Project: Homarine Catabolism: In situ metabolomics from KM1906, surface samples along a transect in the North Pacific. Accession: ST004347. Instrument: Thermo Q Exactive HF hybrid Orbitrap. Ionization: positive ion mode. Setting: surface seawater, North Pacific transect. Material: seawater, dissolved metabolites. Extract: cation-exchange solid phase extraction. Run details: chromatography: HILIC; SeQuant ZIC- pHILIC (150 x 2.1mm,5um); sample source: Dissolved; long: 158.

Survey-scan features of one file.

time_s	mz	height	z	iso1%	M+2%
4	73.065	6.5e5	-	-	-
4	91.055	4.7e5	-	-	-
4	101.060	3.9e5	-	-	-
4	71.050	3.3e5	-	-	-
4	115.076	1.6e5	-	-	-
4	169.122	1.5e5	-	-	-
4	219.047	1.4e5	-	-	-
4	107.086	1.4e5	-	-	-
4	81.071	1.4e5	-	-	-
4	97.065	1.4e5	-	-	-
4	151.112	1.4e5	-	-	-
4	113.060	1.3e5	-	-	-
4	105.045	1.3e5	-	-	-
4	109.102	1.3e5	-	-	-
4	143.107	8.3e4	-	-	-
4	214.090	6.7e7	1	11	4
4	231.116	8.4e6	1	10	4
4	158.027	4.2e6	1	7	-
4	141.000	1.8e6	1	7	-
4	95.050	1.6e6	-	-	-
4	61.040	1.5e6	-	-	-
4	212.074	1.2e6	1	7	-
4	228.069	9.4e5	-	-	-
4	60.045	9.2e5	-	-	-
4	102.092	7.4e5	-	-	-
4	89.035	5.5e5	-	-	-
4	210.058	5.3e5	-	-	-
4	77.039	2.4e5	-	-	-
4	170.027	1.5e5	-	-	-
4	91.042	9.5e4	-	-	-
4	84.056	8.2e4	-	-	-
5	113.108	2.0e8	-	-	-
5	74.097	1.2e8	1	4	-
5	111.092	1.1e8	-	-	-
5	115.123	6.8e7	-	-	-
5	139.123	6.6e7	-	-	-
5	157.134	5.5e7	-	-	-
5	96.081	4.1e7	-	-	-
5	88.076	2.5e7	1	5	-
5	132.102	2.2e7	1	7	-
5	114.092	1.7e7	1	7	-
5	116.107	1.5e7	-	-	-
5	98.097	1.0e7	-	-	-
5	159.149	1.0e7	-	-	-
5	112.076	9.0e6	1	8	-
5	70.066	7.1e6	-	-	-
5	100.113	6.6e6	-	-	-
5	158.165	6.0e6	-	-	-
5	87.092	4.5e6	-	-	-
5	131.118	3.5e6	-	-	-
5	102.128	3.5e6	-	-	-
5	130.086	3.4e6	-	-	-
5	156.150	2.6e6	-	-	-
5	97.077	2.4e6	-	-	-
5	140.107	1.8e6	-	-	-
5	259.148	1.6e6	1	14	-
5	94.066	1.4e6	-	-	-
5	85.077	1.3e6	-	-	-
5	86.061	1.1e6	-	-	-
5	144.138	1.1e6	-	-	-
5	100.051	1.0e6	-	-	-
5	142.123	9.9e5	-	-	-
5	90.092	9.7e5	-	-	-
5	80.050	8.2e5	-	-	-
5	99.092	6.6e5	-	-	-
5	125.108	5.0e5	-	-	-
5	86.097	4.4e5	-	-	-
5	172.144	3.6e5	-	-	-
5	118.123	2.9e5	-	-	-
5	122.097	2.6e5	-	-	-
5	174.113	2.5e5	-	-	-
5	84.081	2.4e5	-	-	-
5	109.076	2.0e5	-	-	-
5	101.071	1.9e5	-	-	-
5	186.149	1.5e5	-	-	-
5	93.022	1.4e5	-	-	-
5	129.091	1.4e5	-	-	-
6	72.081	6.5e7	1	5	-
6	89.108	9.4e5	1	5	-
6	168.946	2.0e5	-	-	-
6	73.078	2.0e5	-	-	-
6	136.022	1.4e5	-	-	-
6	128.144	1.2e5	-	-	-
6	227.493	1.1e5	-	-	-
7	128.954	1.6e6	-	-	-
7	234.918	1.7e5	-	-	-
7	144.928	1.4e5	-	-	-
8	383.400	3.0e5	1	26	-
8	369.135	1.1e5	-	-	-
10	284.197	5.0e5	1	16	-
10	339.264	4.4e5	1	20	-
10	324.077	3.1e5	-	-	-
10	520.356	2.1e5	1	34	-
10	363.088	1.0e5	-	-	-
12	108.081	1.5e5	-	-	-
12	257.153	9.0e4	-	-	-
15	296.046	4.0e6	1	4	-
15	194.085	3.3e5	-	-	-
18	341.104	8.4e5	-	-	-
18	269.035	3.9e5	-	-	-
19	286.117	1.6e5	-	-	-
23	112.062	1.4e5	-	-	-
29	125.071	2.0e5	-	-	-
31	84.064	1.4e5	-	-	-
43	112.076	2.3e5	-	-	-
46	125.071	2.0e5	-	-	-
51	112.076	1.9e5	-	-	-
57	241.059	8.9e4	-	-	-
63	125.071	2.0e5	-	-	-
77	62.061	1.4e5	-	-	-
78	112.062	2.0e5	-	-	-
78	86.061	1.3e5	-	-	-
90	415.212	2.3e5	1	28	-
91	460.270	3.5e5	1	34	-
92	432.238	3.6e5	1	29	-
92	246.149	8.7e4	-	-	-
93	149.023	2.9e5	-	-	-
93	264.144	1.1e5	-	-	-
94	223.097	8.4e4	-	-	-
95	236.113	6.9e5	1	9	-
95	234.077	2.9e5	-	-	-
95	159.065	2.3e5	-	-	-
95	236.165	1.3e5	-	-	-
96	259.148	1.9e6	-	-	-
96	191.128	1.5e5	-	-	-
97	64.017	1.2e5	-	-	-
98	101.060	2.0e5	-	-	-
98	235.154	1.2e5	-	-	-
98	230.175	8.2e4	-	-	-
99	214.090	1.2e7	1	12	4
99	163.075	9.0e5	1	13	-
99	239.128	7.2e5	1	15	-
99	141.001	3.6e5	-	-	-
99	158.154	3.2e5	1	12	-
99	367.094	2.5e5	-	-	-
99	260.151	2.5e5	-	-	-
99	183.078	1.6e5	-	-	-
99	165.091	1.0e5	-	-	-
99	111.081	9.7e4	-	-	-
100	118.065	3.0e6	1	9	-
100	158.027	5.0e5	1	7	5
100	284.186	3.2e5	1	17	-
100	232.120	1.9e5	-	-	-
100	191.164	1.4e5	-	-	-
100	245.096	1.4e5	-	-	-
100	192.138	1.3e5	-	-	-
100	202.144	1.3e5	-	-	-
100	95.050	1.1e5	-	-	-
100	181.122	1.1e5	-	-	-
100	238.165	1.0e5	-	-	-
100	272.186	9.9e4	-	-	-
100	98.985	8.8e4	-	-	-
100	109.065	8.7e4	-	-	-
100	252.181	8.3e4	-	-	-
100	199.181	2.3e6	1	13	-
100	207.159	4.7e5	1	10	11
100	234.134	2.9e5	1	14	-
100	273.127	2.2e5	-	-	-
100	228.196	2.2e5	1	13	-
100	173.081	1.8e5	-	-	-
100	272.970	1.7e5	-	-	-
100	255.159	1.0e5	-	-	-
100	188.128	8.4e4	-	-	-
101	224.186	2.6e5	1	12	-
102	217.107	6.6e5	1	12	-
102	251.185	4.9e5	1	15	-
102	169.086	2.6e5	1	11	-
102	300.217	1.3e5	1	18	-
102	262.165	1.1e5	-	-	-
102	153.091	1.1e5	-	-	-
102	171.102	8.7e4	-	-	-
102	261.143	8.6e4	-	-	-
103	163.133	2.1e7	1	9	1
103	180.159	6.6e6	1	9	-
103	107.071	1.9e6	1	5	-
103	149.060	1.5e6	1	10	-
103	89.060	7.1e5	1	6	-
103	211.097	7.1e5	-	-	-
103	208.191	5.9e5	1	15	-
103	130.086	4.5e5	1	10	-
103	105.034	4.0e5	1	10	-
103	256.155	2.6e5	1	10	-
103	144.138	2.3e5	1	12	-
103	98.097	1.7e5	-	-	-
103	83.086	1.6e5	-	-	-
103	228.123	1.5e5	-	-	-
103	101.097	1.5e5	-	-	-
103	148.097	1.2e5	-	-	-
103	188.107	1.2e5	-	-	-
103	169.122	1.0e5	-	-	-
103	111.044	9.3e4	-	-	-
104	208.155	1.0e5	-	-	-
104	141.114	9.6e4	-	-	-
105	204.102	4.0e5	1	14	-
105	170.027	1.5e5	-	-	-
105	252.067	1.1e5	-	-	-
105	210.058	9.4e4	-	-	-
105	168.138	8.1e4	-	-	-
106	171.149	9.8e6	1	9	-
106	230.085	5.1e5	1	15	5
106	212.074	2.2e5	-	-	-
106	213.160	1.7e5	-	-	-
106	183.102	1.5e5	-	-	-
106	123.117	9.2e4	-	-	-
107	196.170	8.7e6	1	14	-
107	198.185	2.4e6	1	12	-
107	275.142	7.0e5	1	13	7
107	149.117	4.3e5	1	9	18
107	73.065	4.2e5	-	-	-
107	109.102	1.4e5	-	-	-
107	180.102	1.4e5	-	-	-
107	246.170	1.3e5	-	-	-
107	166.144	1.2e5	-	-	-
107	241.228	1.0e5	-	-	-
107	237.196	8.2e4	-	-	-
108	155.107	9.8e4	-	-	-
108	89.072	9.7e4	-	-	-
108	107.086	8.7e4	-	-	-
110	194.154	9.0e5	1	13	-
110	172.133	2.2e5	1	12	-
110	229.228	2.0e5	1	19	-
110	156.138	1.6e5	-	-	-
110	186.149	1.2e5	-	-	-
110	81.045	1.1e5	-	-	-
110	203.062	1.0e5	-	-	-
110	274.274	8.6e4	-	-	-
110	184.170	3.7e7	1	12	1
110	193.144	7.5e5	1	7	-
110	210.170	4.0e5	1	8	33
110	225.196	3.8e5	1	12	-
110	367.332	1.9e5	1	23	-
110	238.201	1.6e5	-	-	-
110	196.118	1.0e5	-	-	-
110	117.091	1.0e5	-	-	-
110	179.064	9.6e4	-	-	-
111	142.123	5.5e5	1	9	-
111	128.954	2.1e5	-	-	-
111	388.254	1.7e5	1	25	-
112	135.102	6.5e5	1	8	-
112	184.133	1.4e5	-	-	-
112	134.090	1.3e5	-	-	-
112	152.128	1.1e5	-	-	-
112	198.149	1.0e5	-	-	-
112	159.113	9.6e4	-	-	-
112	135.097	8.9e4	-	-	-
112	182.139	8.3e4	-	-	-
113	344.228	2.4e5	-	-	-
113	347.243	1.3e5	-	-	-
113	128.107	1.3e5	-	-	-
115	125.036	8.9e4	-	-	-
115	115.076	8.4e4	-	-	-
116	121.029	9.0e4	-	-	-
116	345.169	8.2e4	-	-	-
117	166.086	2.7e6	1	9	-
117	300.202	2.9e5	1	12	-
118	126.092	1.5e5	-	-	-
118	283.175	1.3e5	-	-	-
118	220.097	8.4e4	-	-	-
119	112.062	2.1e5	-	-	-
119	143.107	1.8e5	-	-	-
119	179.128	1.2e5	-	-	-
119	125.096	8.0e4	-	-	-
120	244.191	1.8e5	1	14	-
120	185.117	1.4e5	1	14	-
121	167.107	2.9e5	1	12	-
121	226.180	2.0e5	1	13	-
121	248.186	1.7e5	1	12	-
121	151.092	1.4e5	-	-	-
121	289.249	1.1e5	1	27	-
122	239.149	4.2e5	1	14	-
122	256.176	2.3e5	1	11	-
122	190.050	1.1e5	-	-	-
123	296.046	2.9e6	-	-	-
123	100.076	2.1e6	1	5	-
124	341.104	5.4e5	1	9	-
124	269.035	2.7e5	-	-	-
125	152.128	4.9e5	1	8	-
125	135.102	3.8e5	-	-	-
125	117.091	1.5e5	-	-	-
125	324.077	1.5e5	-	-	-
125	117.103	1.3e5	-	-	-
126	268.061	1.2e5	-	-	-
126	286.012	1.1e5	-	-	-
127	114.092	1.5e7	1	7	-
127	302.196	3.4e5	1	14	-
127	112.076	2.0e5	-	-	-
127	219.057	1.9e5	-	-	-
127	155.118	1.5e5	-	-	-
127	536.210	1.5e5	1	25	-
127	244.986	1.1e5	-	-	-
127	291.137	9.5e4	-	-	-
127	211.144	9.4e4	-	-	-
127	520.355	9.2e4	1	41	-
128	195.123	1.2e6	1	8	-
128	212.149	2.4e5	-	-	-
128	103.087	1.9e5	-	-	-
129	143.118	9.5e4	-	-	-
129	138.091	8.8e4	-	-	-
130	135.097	5.0e5	1	17	-
131	200.165	1.8e5	1	11	-
131	166.098	9.5e4	-	-	-
131	181.026	8.0e4	-	-	-
132	182.154	1.3e5	-	-	-
133	154.050	1.0e5	-	-	-
134	146.060	6.5e5	1	9	-
134	202.180	5.5e5	1	11	-
134	227.175	5.2e5	1	16	-
134	239.082	2.1e5	-	-	-
134	158.118	1.9e5	-	-	-
134	206.081	1.8e5	-	-	-
134	124.076	1.6e5	-	-	-
134	169.102	1.5e5	-	-	-
134	99.045	1.1e5	-	-	-
134	151.097	1.8e6	1	6	-
134	174.055	1.4e6	1	10	-
134	168.123	1.1e6	-	-	-
134	284.197	9.2e5	1	15	-
134	200.071	3.6e5	-	-	-
134	214.050	3.5e5	-	-	-
134	187.144	2.8e5	-	-	-
134	98.061	2.3e5	-	-	-
134	110.060	2.2e5	-	-	-
134	188.071	1.9e5	-	-	-
134	170.118	1.9e5	-	-	-
134	198.149	1.7e5	-	-	-
134	95.086	1.5e5	-	-	-
134	186.113	1.3e5	-	-	-
134	216.160	1.2e5	-	-	-
134	225.969	1.2e5	-	-	-
134	196.154	1.1e5	-	-	-
134	89.060	1.1e5	-	-	-
134	224.071	1.1e5	-	-	-
134	223.971	1.1e5	-	-	-
134	200.128	1.0e5	-	-	-
134	155.107	1.0e5	-	-	-
134	139.087	8.9e4	-	-	-
134	172.097	8.8e4	-	-	-
134	137.071	8.1e4	-	-	-
135	247.167	4.9e6	1	13	-
135	124.087	2.5e6	1	6	-
135	239.139	1.5e6	1	11	-
135	88.040	4.3e5	-	-	-
135	150.076	3.4e5	-	-	-
135	144.102	2.3e5	-	-	-
135	165.114	2.2e5	-	-	-
135	156.102	1.5e5	-	-	-
135	261.121	1.4e5	-	-	-
135	147.055	1.2e5	-	-	-
135	230.248	9.4e4	-	-	-
135	248.164	9.3e4	-	-	-
135	206.140	9.2e4	-	-	-
136	62.061	3.2e5	-	-	-
136	98.072	1.4e5	-	-	-
136	217.107	1.1e5	-	-	-
136	173.129	8.3e4	-	-	-
137	225.207	1.3e5	-	-	-
138	128.954	3.4e5	-	-	-
138	89.108	2.9e5	-	-	-
138	119.061	1.5e5	-	-	-
139	87.092	4.9e5	-	-	-
139	125.071	4.4e5	1	7	-
140	86.061	2.2e5	-	-	-
141	140.034	3.0e5	-	-	-
143	62.061	3.6e5	-	-	-
147	62.982	9.3e4	-	-	-
148	89.072	2.5e5	-	-	-
150	141.114	9.3e4	-	-	-
151	314.185	1.7e5	-	-	-
153	359.243	1.4e5	-	-	-
154	146.060	3.3e5	1	12	-
157	184.181	8.6e4	-	-	-
158	182.165	1.5e5	-	-	-
162	135.097	1.0e5	-	-	-
164	97.040	6.6e5	-	-	-
164	114.111	1.7e5	-	-	-
165	96.045	9.3e5	1	6	3
165	112.062	2.0e5	-	-	-
169	130.086	2.0e5	1	9	-
175	131.076	8.6e4	-	-	-
179	175.039	2.5e5	1	7	-
204	128.954	2.2e5	-	-	-
213	124.039	9.7e4	-	-	-
214	297.050	1.2e5	-	-	-
218	75.056	1.6e5	-	-	-
220	81.045	1.0e5	-	-	-
221	87.092	3.1e5	-	-	-
222	128.954	2.0e5	-	-	-
226	116.071	1.8e6	1	6	-
227	161.005	1.0e5	-	-	-
228	98.061	1.0e5	-	-	-
231	110.060	9.7e4	-	-	-
232	124.040	9.5e5	1	7	-
242	97.077	1.0e5	-	-	-
243	141.114	9.1e4	-	-	-
248	128.954	2.1e5	-	-	-
253	128.954	2.0e5	-	-	-
258	86.061	1.3e5	-	-	-
259	143.054	8.4e4	-	-	-
260	128.954	2.2e5	-	-	-
262	112.076	9.8e4	-	-	-
